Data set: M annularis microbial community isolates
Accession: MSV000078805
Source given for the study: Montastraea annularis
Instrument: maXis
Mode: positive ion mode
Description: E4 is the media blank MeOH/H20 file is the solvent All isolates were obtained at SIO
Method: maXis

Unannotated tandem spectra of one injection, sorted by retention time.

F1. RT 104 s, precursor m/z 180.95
1) 163.97 = 510
2) 162.94 = 529
3) 161.07 = 520
4) 159.09 = 569
5) 141.96 = 1000
6) 138.96 = 549
7) 137.05 = 490
8) 134.94 = 951
9) 133.99 = 529
10) 116.93 = 529

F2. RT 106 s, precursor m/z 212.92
1) 212.96 = 497
2) 212.92 = 515
3) 209.96 = 398
4) 200.95 = 567
5) 194.95 = 579
6) 172.98 = 374
7) 164.98 = 363
8) 164.46 = 550
9) 142.98 = 450
10) 133.98 = 1000

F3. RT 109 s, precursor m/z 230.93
1) 230.93 = 696
2) 214.92 = 558
3) 212.92 = 529
4) 200.95 = 1000
5) 196.93 = 442
6) 191.94 = 565
7) 186.63 = 500
8) 182.94 = 449
9) 181.91 = 464
10) 144.00 = 435

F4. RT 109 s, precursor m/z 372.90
1) 355.88 = 405
2) 354.89 = 1000
3) 352.88 = 393
4) 336.89 = 549
5) 334.05 = 387
6) 318.86 = 434
7) 316.91 = 358
8) 309.86 = 335
9) 284.87 = 347
10) 203.91 = 335

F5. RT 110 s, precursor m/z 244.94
1) 239.94 = 544
2) 235.06 = 518
3) 230.93 = 877
4) 224.92 = 535
5) 222.44 = 614
6) 222.42 = 535
7) 221.93 = 869
8) 213.93 = 570
9) 212.92 = 1000
10) 194.91 = 570

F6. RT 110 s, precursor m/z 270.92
1) 252.94 = 691
2) 248.94 = 1000
3) 228.90 = 642
4) 228.12 = 703
5) 225.89 = 679
6) 194.95 = 642
7) 186.92 = 840
8) 186.40 = 728
9) 183.92 = 766
10) 169.05 = 827

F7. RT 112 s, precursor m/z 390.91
1) 380.88 = 568
2) 375.89 = 958
3) 368.88 = 796
4) 365.87 = 500
5) 355.88 = 517
6) 354.88 = 1000
7) 334.93 = 517
8) 322.87 = 491
9) 233.91 = 542
10) 199.18 = 534

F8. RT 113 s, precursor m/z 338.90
1) 319.50 = 520
2) 314.85 = 584
3) 308.91 = 456
4) 300.41 = 472
5) 295.89 = 472
6) 290.90 = 464
7) 281.89 = 720
8) 279.92 = 1000
9) 253.42 = 520
10) 231.94 = 464

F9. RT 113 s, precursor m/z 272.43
1) 269.92 = 581
2) 252.96 = 929
3) 243.92 = 857
4) 239.96 = 509
5) 238.92 = 536
6) 234.96 = 1000
7) 213.93 = 509
8) 205.44 = 509
9) 194.91 = 518
10) 185.90 = 554

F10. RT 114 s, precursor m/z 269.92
1) 254.93 = 1000
2) 248.91 = 528
3) 243.45 = 773
4) 233.90 = 547
5) 231.93 = 547
6) 229.93 = 557
7) 226.91 = 613
8) 212.46 = 528
9) 211.98 = 547
10) 205.15 = 594

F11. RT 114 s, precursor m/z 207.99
1) 207.99 = 304
2) 187.96 = 249
3) 187.47 = 283
4) 184.97 = 1000
5) 181.42 = 304
6) 175.96 = 498
7) 144.94 = 240
8) 139.95 = 274
9) 138.96 = 279
10) 110.28 = 257

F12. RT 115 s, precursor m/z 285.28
1) 282.92 = 500
2) 271.80 = 484
3) 269.92 = 1000
4) 261.41 = 452
5) 259.93 = 500
6) 243.42 = 460
7) 232.93 = 476
8) 222.92 = 619
9) 186.40 = 444
10) 184.89 = 508

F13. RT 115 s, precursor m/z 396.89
1) 377.90 = 748
2) 372.93 = 460
3) 366.19 = 511
4) 354.89 = 813
5) 346.87 = 511
6) 339.87 = 446
7) 318.87 = 1000
8) 295.19 = 503
9) 242.90 = 446
10) 126.71 = 482

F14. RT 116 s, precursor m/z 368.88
1) 352.35 = 635
2) 343.53 = 625
3) 341.24 = 812
4) 340.54 = 688
5) 339.89 = 562
6) 330.92 = 667
7) 327.88 = 1000
8) 263.92 = 625
9) 252.40 = 562
10) 240.93 = 604

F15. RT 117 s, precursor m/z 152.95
1) 153.08 = 404
2) 152.99 = 440
3) 134.94 = 1000
4) 128.96 = 413
5) 123.00 = 404
6) 118.99 = 468
7) 116.93 = 404
8) 115.06 = 459
9) 112.01 = 404
10) 111.98 = 395

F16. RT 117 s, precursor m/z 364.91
1) 349.88 = 656
2) 339.22 = 875
3) 337.20 = 1000
4) 330.86 = 604
5) 330.56 = 594
6) 325.87 = 625
7) 320.88 = 594
8) 316.58 = 604
9) 281.90 = 677
10) 233.08 = 594

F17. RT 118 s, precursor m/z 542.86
1) 473.12 = 577
2) 466.87 = 409
3) 464.87 = 1000
4) 445.83 = 496
5) 428.85 = 635
6) 411.27 = 394
7) 386.35 = 474
8) 368.89 = 883
9) 258.39 = 453
10) 102.92 = 409

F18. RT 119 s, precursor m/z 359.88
1) 340.41 = 663
2) 330.39 = 610
3) 329.88 = 558
4) 321.90 = 610
5) 313.20 = 1000
6) 310.90 = 579
7) 275.90 = 568
8) 275.18 = 674
9) 253.93 = 621
10) 247.87 = 568

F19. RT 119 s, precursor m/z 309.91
1) 294.92 = 1000
2) 293.57 = 333
3) 286.93 = 643
4) 276.91 = 467
5) 270.88 = 352
6) 269.92 = 339
7) 268.92 = 667
8) 260.91 = 358
9) 253.42 = 333
10) 252.93 = 339

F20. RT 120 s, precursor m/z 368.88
1) 354.88 = 1000
2) 341.24 = 286
3) 335.96 = 267
4) 327.88 = 320
5) 310.87 = 272
6) 307.38 = 262
7) 306.91 = 335
8) 300.40 = 301
9) 292.88 = 267
10) 290.90 = 277

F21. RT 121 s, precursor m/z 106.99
1) 107.05 = 1000

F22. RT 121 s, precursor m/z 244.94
1) 239.94 = 1000
2) 236.68 = 512
3) 234.96 = 496
4) 233.44 = 512
5) 232.94 = 480
6) 226.96 = 440
7) 212.92 = 528
8) 206.48 = 448
9) 203.91 = 440
10) 200.64 = 776

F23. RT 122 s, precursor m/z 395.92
1) 395.91 = 1000
2) 378.90 = 488
3) 377.90 = 614
4) 359.89 = 590
5) 354.88 = 795
6) 345.33 = 512
7) 338.89 = 472
8) 336.87 = 622
9) 313.21 = 543
10) 258.91 = 512

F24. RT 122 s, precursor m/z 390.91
1) 372.90 = 913
2) 362.20 = 728
3) 358.57 = 707
4) 354.88 = 1000
5) 353.53 = 674
6) 352.87 = 641
7) 339.87 = 707
8) 338.91 = 663
9) 313.93 = 652
10) 290.84 = 641

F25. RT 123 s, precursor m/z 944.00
1) 943.99 = 1000
2) 863.62 = 145
3) 854.77 = 190
4) 849.99 = 149
5) 828.23 = 165
6) 804.60 = 347
7) 796.18 = 185
8) 758.65 = 117
9) 695.71 = 133
10) 650.72 = 149

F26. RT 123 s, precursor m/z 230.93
1) 230.94 = 804
2) 221.94 = 581
3) 214.92 = 1000
4) 205.94 = 544
5) 200.95 = 554
6) 188.93 = 518
7) 186.93 = 598
8) 178.93 = 625
9) 177.62 = 544
10) 169.10 = 634

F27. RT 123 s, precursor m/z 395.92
1) 379.89 = 767
2) 377.90 = 1000
3) 354.88 = 845
4) 346.88 = 641
5) 338.88 = 777
6) 337.91 = 612
7) 336.89 = 757
8) 318.51 = 612
9) 281.44 = 660
10) 250.48 = 631

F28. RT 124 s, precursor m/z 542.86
1) 508.48 = 460
2) 502.73 = 410
3) 498.49 = 950
4) 482.53 = 425
5) 466.87 = 453
6) 464.87 = 640
7) 446.86 = 604
8) 428.86 = 1000
9) 424.72 = 460
10) 392.83 = 770

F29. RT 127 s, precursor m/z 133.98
1) 133.98 = 1000
2) 129.16 = 576
3) 126.88 = 151
4) 125.97 = 788
5) 125.01 = 742
6) 116.93 = 621
7) 107.47 = 530
8) 107.05 = 667
9) 106.97 = 651
10) 103.45 = 773

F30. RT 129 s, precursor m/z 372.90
1) 372.89 = 549
2) 366.88 = 262
3) 356.89 = 343
4) 355.88 = 597
5) 354.88 = 1000
6) 340.82 = 253
7) 336.88 = 373
8) 318.87 = 755
9) 314.91 = 245
10) 133.70 = 266

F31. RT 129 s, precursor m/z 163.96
1) 156.95 = 328
2) 154.96 = 344
3) 142.98 = 541
4) 136.95 = 306
5) 134.48 = 312
6) 133.98 = 1000
7) 124.97 = 639
8) 115.97 = 295
9) 106.96 = 508
10) 99.95 = 268

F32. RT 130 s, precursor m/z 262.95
1) 262.95 = 545
2) 244.93 = 1000
3) 234.95 = 761
4) 232.93 = 396
5) 231.39 = 463
6) 226.92 = 746
7) 221.57 = 410
8) 216.94 = 597
9) 198.93 = 575
10) 193.95 = 485

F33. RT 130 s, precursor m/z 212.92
1) 182.94 = 561
2) 181.08 = 393
3) 177.96 = 370
4) 173.96 = 370
5) 165.42 = 509
6) 156.97 = 393
7) 134.98 = 358
8) 133.98 = 1000
9) 124.98 = 601
10) 97.96 = 364

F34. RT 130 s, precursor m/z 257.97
1) 257.95 = 357
2) 250.94 = 419
3) 237.94 = 385
4) 234.95 = 1000
5) 216.94 = 687
6) 191.97 = 357
7) 176.91 = 357
8) 171.04 = 402
9) 170.96 = 413
10) 138.52 = 352

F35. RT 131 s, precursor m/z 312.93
1) 313.20 = 240
2) 312.93 = 574
3) 299.39 = 180
4) 294.92 = 577
5) 291.90 = 317
6) 278.91 = 269
7) 276.91 = 1000
8) 263.88 = 171
9) 219.90 = 169
10) 216.38 = 209

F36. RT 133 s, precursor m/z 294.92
1) 294.92 = 701
2) 292.91 = 480
3) 269.93 = 1000
4) 262.92 = 449
5) 243.93 = 449
6) 242.90 = 520
7) 232.93 = 583
8) 230.96 = 488
9) 217.59 = 488
10) 186.93 = 614

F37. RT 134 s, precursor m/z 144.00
1) 144.00 = 518
2) 134.94 = 421
3) 134.48 = 456
4) 133.98 = 1000
5) 124.98 = 474
6) 122.80 = 333
7) 116.93 = 482
8) 115.97 = 430
9) 97.99 = 404
10) 97.96 = 456

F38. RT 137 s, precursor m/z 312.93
1) 312.93 = 756
2) 300.92 = 267
3) 299.90 = 346
4) 295.91 = 282
5) 294.92 = 929
6) 291.91 = 248
7) 286.91 = 398
8) 278.90 = 256
9) 276.91 = 1000
10) 264.92 = 263

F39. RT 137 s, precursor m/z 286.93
1) 270.92 = 1000
2) 265.42 = 488
3) 258.94 = 537
4) 244.93 = 570
5) 243.95 = 727
6) 242.93 = 537
7) 235.90 = 471
8) 226.87 = 545
9) 198.93 = 587
10) 173.15 = 488

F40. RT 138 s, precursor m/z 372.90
1) 372.90 = 483
2) 356.89 = 283
3) 354.88 = 1000
4) 348.86 = 229
5) 335.54 = 229
6) 323.57 = 229
7) 320.86 = 354
8) 301.14 = 233
9) 293.36 = 233
10) 198.95 = 233

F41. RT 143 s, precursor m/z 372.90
1) 356.89 = 337
2) 355.89 = 314
3) 354.88 = 1000
4) 336.98 = 236
5) 336.88 = 236
6) 329.89 = 388
7) 329.08 = 248
8) 318.87 = 434
9) 302.06 = 229
10) 194.92 = 252

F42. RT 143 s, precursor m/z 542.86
1) 507.50 = 1000
2) 482.91 = 647
3) 474.14 = 609
4) 446.86 = 971
5) 428.86 = 895
6) 410.84 = 676
7) 392.83 = 771
8) 358.87 = 581
9) 287.77 = 543
10) 280.93 = 543

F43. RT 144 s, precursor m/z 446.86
1) 420.92 = 728
2) 414.86 = 1000
3) 410.84 = 587
4) 399.52 = 674
5) 397.88 = 630
6) 389.34 = 587
7) 373.90 = 576
8) 338.83 = 576
9) 271.92 = 609
10) 145.30 = 641

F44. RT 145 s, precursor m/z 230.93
1) 230.93 = 970
2) 226.47 = 646
3) 214.92 = 667
4) 202.04 = 646
5) 201.96 = 626
6) 200.99 = 677
7) 189.93 = 717
8) 185.04 = 717
9) 173.93 = 959
10) 168.92 = 1000

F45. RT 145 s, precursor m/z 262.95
1) 262.95 = 482
2) 252.97 = 344
3) 244.94 = 1000
4) 234.95 = 399
5) 226.93 = 280
6) 221.94 = 330
7) 216.94 = 395
8) 192.91 = 330
9) 180.13 = 275
10) 176.90 = 271

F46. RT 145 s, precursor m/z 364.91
1) 343.90 = 539
2) 330.89 = 539
3) 330.53 = 647
4) 325.88 = 549
5) 323.87 = 1000
6) 318.87 = 559
7) 305.86 = 637
8) 272.88 = 579
9) 259.92 = 745
10) 233.17 = 520

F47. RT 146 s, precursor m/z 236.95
1) 236.95 = 242
2) 234.95 = 1000
3) 217.94 = 149
4) 216.94 = 499
5) 212.97 = 135
6) 203.95 = 147
7) 198.93 = 260
8) 183.91 = 165
9) 164.13 = 135
10) 134.94 = 178

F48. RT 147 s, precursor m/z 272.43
1) 269.92 = 670
2) 262.93 = 370
3) 261.93 = 410
4) 250.94 = 457
5) 234.95 = 1000
6) 216.94 = 434
7) 214.92 = 734
8) 202.44 = 376
9) 199.50 = 387
10) 198.93 = 422

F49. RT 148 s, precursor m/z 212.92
1) 200.94 = 823
2) 189.46 = 667
3) 187.46 = 646
4) 184.96 = 750
5) 182.93 = 698
6) 166.42 = 583
7) 164.46 = 677
8) 163.96 = 1000
9) 143.98 = 667
10) 133.98 = 760

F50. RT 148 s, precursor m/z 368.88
1) 359.25 = 755
2) 331.89 = 678
3) 330.92 = 711
4) 329.97 = 600
5) 329.90 = 622
6) 326.38 = 900
7) 324.55 = 622
8) 311.89 = 600
9) 307.86 = 600
10) 299.90 = 1000

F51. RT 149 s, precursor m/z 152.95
1) 152.96 = 687
2) 135.97 = 256
3) 134.94 = 1000
4) 130.02 = 156
5) 128.02 = 237
6) 117.93 = 208
7) 116.93 = 246
8) 111.97 = 237
9) 109.99 = 199
10) 109.14 = 204

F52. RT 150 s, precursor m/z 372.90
1) 372.90 = 995
2) 355.89 = 1000
3) 354.89 = 883
4) 337.87 = 416
5) 336.87 = 371
6) 321.38 = 279
7) 305.98 = 355
8) 302.90 = 335
9) 223.87 = 279
10) 199.04 = 289

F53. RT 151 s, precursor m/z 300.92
1) 290.89 = 569
2) 281.90 = 542
3) 280.45 = 532
4) 276.95 = 596
5) 270.89 = 560
6) 251.44 = 514
7) 230.93 = 1000
8) 224.90 = 605
9) 180.36 = 514
10) 172.96 = 523

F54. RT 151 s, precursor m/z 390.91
1) 372.90 = 762
2) 368.86 = 515
3) 366.86 = 535
4) 358.55 = 564
5) 355.88 = 564
6) 341.87 = 653
7) 336.87 = 653
8) 296.06 = 535
9) 270.88 = 564
10) 134.94 = 1000

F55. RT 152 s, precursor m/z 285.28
1) 285.28 = 633
2) 283.10 = 551
3) 269.92 = 670
4) 261.41 = 1000
5) 258.94 = 752
6) 256.95 = 615
7) 244.94 = 587
8) 234.95 = 743
9) 230.91 = 605
10) 225.39 = 514

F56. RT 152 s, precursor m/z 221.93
1) 209.94 = 337
2) 201.95 = 360
3) 180.95 = 704
4) 175.95 = 349
5) 175.45 = 360
6) 173.06 = 390
7) 162.94 = 582
8) 161.94 = 343
9) 152.95 = 494
10) 134.94 = 1000

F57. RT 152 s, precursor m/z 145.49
1) 142.98 = 176
2) 136.48 = 198
3) 134.94 = 324
4) 134.48 = 366
5) 133.98 = 1000
6) 130.01 = 233
7) 124.98 = 302
8) 117.96 = 218
9) 116.97 = 260
10) 103.46 = 176

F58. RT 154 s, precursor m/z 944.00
1) 944.00 = 1000
2) 856.58 = 198
3) 843.63 = 198
4) 835.60 = 144
5) 814.58 = 156
6) 802.69 = 173
7) 785.02 = 193
8) 773.74 = 206
9) 767.25 = 185
10) 569.79 = 198

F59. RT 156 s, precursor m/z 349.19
1) 349.18 = 1000
2) 339.06 = 213
3) 329.88 = 240
4) 297.89 = 233
5) 278.91 = 217
6) 251.91 = 221
7) 248.60 = 233
8) 222.94 = 217
9) 215.89 = 217
10) 194.94 = 236

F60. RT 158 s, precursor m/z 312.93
1) 312.93 = 583
2) 296.85 = 169
3) 294.92 = 1000
4) 276.91 = 703
5) 269.92 = 183
6) 258.90 = 226
7) 253.12 = 163
8) 244.92 = 183
9) 219.90 = 171
10) 214.91 = 211
